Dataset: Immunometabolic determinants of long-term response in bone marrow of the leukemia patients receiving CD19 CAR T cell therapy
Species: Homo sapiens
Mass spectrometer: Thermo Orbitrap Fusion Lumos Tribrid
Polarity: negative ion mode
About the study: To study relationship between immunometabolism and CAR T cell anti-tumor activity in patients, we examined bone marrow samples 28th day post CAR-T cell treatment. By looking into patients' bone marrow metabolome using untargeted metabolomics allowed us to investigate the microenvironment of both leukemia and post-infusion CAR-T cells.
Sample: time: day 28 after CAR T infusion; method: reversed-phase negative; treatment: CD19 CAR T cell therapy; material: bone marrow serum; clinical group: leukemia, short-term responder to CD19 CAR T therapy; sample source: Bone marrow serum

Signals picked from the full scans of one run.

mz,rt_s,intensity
186.114,401,5.0e5
523.726,402,5.6e5
1048.460,402,4.9e5
552.237,402,3.9e5
245.013,402,2.6e5
485.224,402,3.3e5
449.205,402,2.2e5
578.247,403,6.5e5
280.993,403,5.2e5
282.991,403,5.2e5
563.211,403,1.2e6
209.045,403,1.0e6
1127.429,403,3.2e5
942.349,403,1.7e5
203.002,404,5.4e5
647.262,404,3.9e5
862.395,405,5.0e5
664.258,405,3.9e5
837.327,405,1.7e5
188.998,407,3.0e5
456.201,407,1.9e5
969.360,408,8.7e5
484.177,408,3.9e5
392.183,408,4.5e5
1013.386,408,1.7e5
613.238,409,3.5e5
229.874,409,2.7e5
172.098,409,2.3e5
740.290,409,7.9e5
195.064,411,2.0e5
598.252,412,4.0e5
626.247,412,2.7e5
781.350,413,2.2e5
855.317,413,8.7e5
114.952,413,5.2e5
728.769,413,3.8e5
146.961,413,1.8e5
145.931,414,7.5e5
134.895,414,2.3e5
487.306,414,2.2e5
164.927,414,2.0e5
497.335,414,1.9e5
239.903,414,5.4e5
165.056,416,8.1e5
202.108,416,1.7e5
212.002,416,1.0e6
285.909,418,1.8e5
599.252,418,4.9e5
325.096,418,3.4e5
303.146,418,2.4e5
207.086,419,3.9e5
230.013,419,2.1e5
497.240,419,2.0e5
206.082,420,2.6e5
273.098,420,2.2e5
273.124,420,5.6e5
217.108,421,4.4e5
153.019,422,2.3e5
1323.513,422,8.2e5
211.098,422,7.3e5
687.710,422,4.8e5
692.218,422,4.8e5
277.069,422,3.7e5
683.236,422,3.7e5
680.228,422,2.9e5
369.155,423,6.5e5
476.161,425,2.4e5
242.943,425,2.2e5
151.071,425,5.9e5
194.989,425,3.4e5
272.054,425,2.3e5
734.219,426,1.3e6
718.727,426,1.0e6
703.229,426,9.9e5
261.134,426,7.1e5
738.727,426,6.8e5
130.993,426,6.4e5
726.738,426,5.7e5
180.974,426,5.7e5
470.138,426,5.0e5
158.979,426,4.8e5
127.076,426,4.7e5
745.715,426,4.3e5
190.928,426,4.2e5
362.102,426,3.8e5
178.296,426,3.7e5
718.234,426,3.7e5
682.190,426,3.6e5
1416.530,426,3.6e5
281.025,426,3.5e5
229.108,426,2.4e5
722.230,426,2.4e5
986.399,426,2.3e5
249.019,426,2.1e5
741.217,426,2.0e5
230.956,426,1.9e5
345.155,426,1.9e5
195.007,426,1.8e5
178.994,426,3.7e5
121.044,426,3.4e5
747.236,426,2.7e5
200.129,426,1.7e5
154.974,426,1.7e5
197.082,427,3.7e5
359.125,428,2.8e5
1288.105,429,2.7e5
231.124,429,2.1e5
485.167,429,6.3e5
429.159,429,3.9e5
273.124,430,7.7e5
255.114,430,7.1e5
178.297,430,2.2e5
123.045,431,2.3e5
233.931,432,2.3e5
199.098,432,2.7e5
1258.462,433,5.7e5
343.140,433,3.3e5
647.703,433,2.9e5
100.934,433,2.8e5
144.923,433,2.3e5
315.099,433,2.2e5
639.720,433,9.1e5
644.194,433,8.3e5
636.712,433,4.8e5
173.082,433,4.8e5
655.185,433,2.7e5
659.692,433,2.0e5
101.941,433,1.8e5
543.281,434,5.0e5
589.233,434,2.6e5
683.198,436,1.2e6
681.688,436,4.0e5
115.921,436,3.8e5
498.290,436,2.6e5
579.250,436,1.9e5
600.229,437,4.8e5
144.046,437,3.9e5
209.079,437,5.1e5
351.111,437,3.0e5
125.097,437,2.1e5
230.997,438,1.2e6
189.113,438,1.7e5
273.124,439,7.6e5
255.114,439,6.0e5
317.114,439,5.2e5
339.076,439,4.5e5
1209.554,439,3.4e5
494.194,439,5.0e5
542.269,440,2.8e5
151.040,440,4.1e5
244.966,441,3.1e5
326.925,441,1.8e5
316.965,441,6.4e5
340.945,441,5.4e5
607.001,441,5.3e5
375.022,441,3.9e5
179.883,441,3.6e5
260.988,441,3.2e5
458.974,441,2.7e5
527.286,441,2.2e5
816.996,441,2.2e5
297.978,441,2.1e5
464.991,441,2.1e5
377.935,441,1.9e5
266.964,441,1.8e5
332.938,441,1.8e5
178.296,442,2.5e5
269.151,442,1.8e5
494.193,443,4.1e5
657.277,444,3.9e5
207.012,444,2.4e5
168.989,445,4.1e5
331.130,445,3.9e5
448.162,445,2.0e5
259.119,445,1.7e5
227.093,445,3.4e5
517.206,449,4.2e5
151.076,449,3.7e5
243.124,449,2.1e5
165.092,449,1.7e5
445.208,449,1.7e5
138.020,449,3.8e5
615.103,449,2.0e5
875.355,450,1.2e6
1051.387,450,7.3e5
214.145,450,4.9e5
431.229,450,2.0e5
543.281,451,2.5e5
509.239,451,2.1e5
329.191,452,4.7e5
137.024,453,4.2e5
507.208,453,2.0e5
541.266,453,9.9e5
540.029,453,2.9e5
649.726,453,2.1e5
629.119,454,1.8e5
530.165,455,7.7e5
226.995,455,7.2e5
502.177,455,2.4e5
331.130,456,6.0e5
273.134,456,1.8e5
162.999,457,3.3e5
229.874,457,2.0e5
313.120,457,1.9e5
187.098,457,1.7e5
257.139,457,3.2e5
191.013,457,1.7e5
206.989,459,4.7e5
178.297,459,2.0e5
289.617,460,7.5e5
494.194,460,4.5e5
225.897,460,2.7e5
171.103,460,2.2e5
196.984,460,2.1e5
387.185,460,3.9e5
768.382,460,2.9e5
445.191,460,2.3e5
541.266,461,9.8e5
142.993,461,2.5e5
622.324,462,4.2e5
296.617,462,3.4e5
223.095,462,2.5e5
193.009,462,2.2e5
242.944,462,2.1e5
247.137,462,1.7e5
539.250,462,8.4e5
173.003,462,2.1e5
875.355,463,7.1e5
211.000,463,5.4e5
239.903,463,5.4e5
115.921,463,3.9e5
100.934,463,3.0e5
144.923,463,2.3e5
462.177,464,2.8e5
219.845,464,2.5e5
226.018,464,5.9e5
481.245,464,3.8e5
159.103,465,3.6e5
313.032,465,1.8e5
350.013,465,4.2e5
680.681,465,2.8e5
304.007,465,2.2e5
143.071,465,2.0e5
229.145,465,2.0e5
494.194,466,1.9e5
407.208,467,1.2e6
624.340,467,4.4e5
331.192,467,3.0e5
445.190,468,2.4e5
241.011,468,8.4e5
600.285,468,7.7e5
255.026,468,4.0e5
271.021,468,2.7e5
290.119,468,2.6e5
203.111,468,1.9e5
339.076,468,1.9e5
135.006,468,1.7e5
629.355,469,4.5e5
223.020,469,3.1e5
329.176,469,2.2e5
564.159,469,2.2e5
527.213,470,1.0e6
728.179,470,3.0e5
228.160,472,8.6e5
383.153,472,3.2e5
514.284,472,1.9e5
445.190,473,3.2e5
285.124,474,2.6e5
297.125,474,3.9e5
672.307,475,3.2e5
259.155,475,2.4e5
232.995,475,5.1e5
199.007,476,4.1e5
476.183,477,7.4e5
261.153,477,2.2e5
415.198,477,6.4e5
369.155,477,5.8e5
289.623,478,3.5e5
231.006,478,4.4e5
411.239,478,2.6e5
578.246,479,1.0e6
200.998,479,2.3e5
619.290,479,1.7e5
600.229,480,1.1e6
525.271,480,5.6e5
176.998,480,5.3e5
208.984,480,4.8e5
498.290,480,4.7e5
211.098,480,4.6e5
528.264,480,2.3e5
229.874,480,2.2e5
219.845,480,1.8e5
253.135,480,1.2e6
583.313,480,6.3e5
297.125,480,4.3e5
237.036,480,1.7e5
228.991,481,1.2e6
313.120,481,6.8e5
579.250,481,3.7e5
216.993,481,2.1e5
360.994,481,1.9e5
387.185,481,8.1e5
345.038,481,2.0e5
132.991,481,1.8e5
316.119,482,2.7e5
215.129,483,1.1e6
413.164,483,2.7e5
515.286,484,3.0e5
500.136,484,2.2e5
775.680,485,8.5e5
525.271,485,2.2e5
583.313,486,2.9e5
171.139,486,2.4e5
606.329,486,6.5e5
223.098,487,2.9e5
369.228,487,2.7e5
217.126,487,1.7e5
159.103,487,2.7e5
417.213,487,2.6e5
313.120,488,7.2e5
565.302,489,8.6e5
528.294,489,1.9e5
357.062,490,2.7e5
227.129,490,1.8e5
271.155,490,1.7e5
401.088,490,5.7e5
495.260,490,2.4e5
540.029,490,2.3e5
205.009,492,4.8e5
331.176,493,1.2e6
225.150,493,8.1e5
544.259,493,4.2e5
451.141,493,2.3e5
177.128,494,7.4e5
498.083,494,5.2e5
641.355,494,2.9e5
624.340,494,8.3e5
209.004,494,4.6e5
467.265,494,3.3e5
241.145,494,1.9e5
313.120,495,7.9e5
224.563,495,6.6e5
145.008,495,2.3e5
329.234,495,2.1e5
627.376,496,3.9e5
377.044,496,2.4e5
195.007,496,2.0e5
431.229,496,3.1e5
579.279,497,6.2e5
190.993,497,3.2e5
294.983,497,2.1e5
274.995,498,8.5e5
180.989,498,7.2e5
244.985,498,6.3e5
314.104,498,7.9e5
223.000,499,1.1e6
185.003,499,3.6e5
581.241,499,3.4e5
601.232,499,3.3e5
641.355,499,2.9e5
523.316,499,2.0e5
303.027,500,3.6e5
174.999,500,6.0e5
385.169,500,4.8e5
413.201,501,2.9e5
509.239,501,2.6e5
261.074,501,1.1e6
600.229,501,1.0e6
253.010,501,3.7e5
283.021,501,3.6e5
164.997,501,3.2e5
378.984,501,2.0e5
273.017,502,1.1e6
287.032,502,4.8e5
207.005,502,4.4e5
266.989,502,4.3e5
192.989,503,9.7e5
943.342,503,9.2e5
255.006,503,6.2e5
539.017,503,1.8e5
660.169,503,9.0e5
285.016,503,4.3e5
267.026,503,1.9e5
241.145,504,4.9e5
417.214,504,2.9e5
313.120,504,1.0e6
274.976,504,1.9e5
526.248,505,1.2e6
218.988,505,1.2e6
238.995,505,9.8e5
220.984,505,9.6e5
260.997,505,7.6e5
387.185,505,7.1e5
315.027,505,4.1e5
198.982,505,2.6e5
234.983,505,2.1e5
571.023,505,1.7e5
233.004,506,3.6e5
579.250,506,3.3e5
179.013,506,2.2e5
